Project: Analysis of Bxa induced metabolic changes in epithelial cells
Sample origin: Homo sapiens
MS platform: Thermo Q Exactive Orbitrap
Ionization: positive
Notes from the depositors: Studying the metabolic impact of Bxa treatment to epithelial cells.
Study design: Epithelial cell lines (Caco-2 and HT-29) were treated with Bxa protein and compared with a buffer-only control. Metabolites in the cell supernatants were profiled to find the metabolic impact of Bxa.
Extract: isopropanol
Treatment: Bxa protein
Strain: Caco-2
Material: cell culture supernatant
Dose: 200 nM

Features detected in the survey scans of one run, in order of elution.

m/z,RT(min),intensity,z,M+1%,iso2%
170.093,10.37,9.5e4,-,-,-
357.161,10.38,2.6e4,-,-,-
250.178,10.41,3.6e4,-,-,-
156.077,10.42,8.3e4,-,-,-
604.255,10.42,4.0e4,-,-,-
252.144,10.42,3.1e4,-,-,-
583.277,10.43,1.3e5,-,-,-
147.113,10.47,4.3e4,-,-,-
177.123,10.48,2.2e4,-,-,-
198.124,10.48,1.9e4,-,-,-
113.107,10.50,3.2e4,-,-,-
584.279,10.50,2.8e4,-,-,-
176.092,10.51,2.7e4,-,-,-
307.653,10.52,5.0e4,-,-,-
203.081,10.54,1.1e5,-,-,-
362.118,10.55,2.5e4,-,-,-
344.148,10.56,3.6e4,-,-,-
614.300,10.56,2.4e4,-,-,-
544.247,10.57,2.3e4,-,-,-
342.063,10.58,2.1e4,-,-,-
296.066,10.58,5.8e4,-,-,-
537.195,10.58,5.3e4,1,21,-
104.107,10.59,9.1e4,1,5,-
140.068,10.60,2.1e4,-,-,-
685.283,10.60,8.5e4,1,31,-
344.143,10.61,2.6e4,-,-,-
164.074,10.65,3.8e4,-,-,-
102.055,10.65,3.4e4,-,-,-
203.081,10.74,1.2e5,-,-,-
74.096,10.75,8.8e4,1,5,-
260.197,10.77,3.6e4,1,16,-
170.081,10.78,1.2e5,-,-,-
203.081,10.79,1.2e5,-,-,-
223.988,10.81,2.6e4,-,-,-
163.133,10.82,1.5e5,-,-,-
86.096,10.82,5.6e4,-,-,-
158.027,10.85,1.3e5,-,-,-
74.096,10.86,8.7e4,-,-,-
203.081,10.86,1.2e5,-,-,-
199.180,10.88,1.8e4,-,-,-
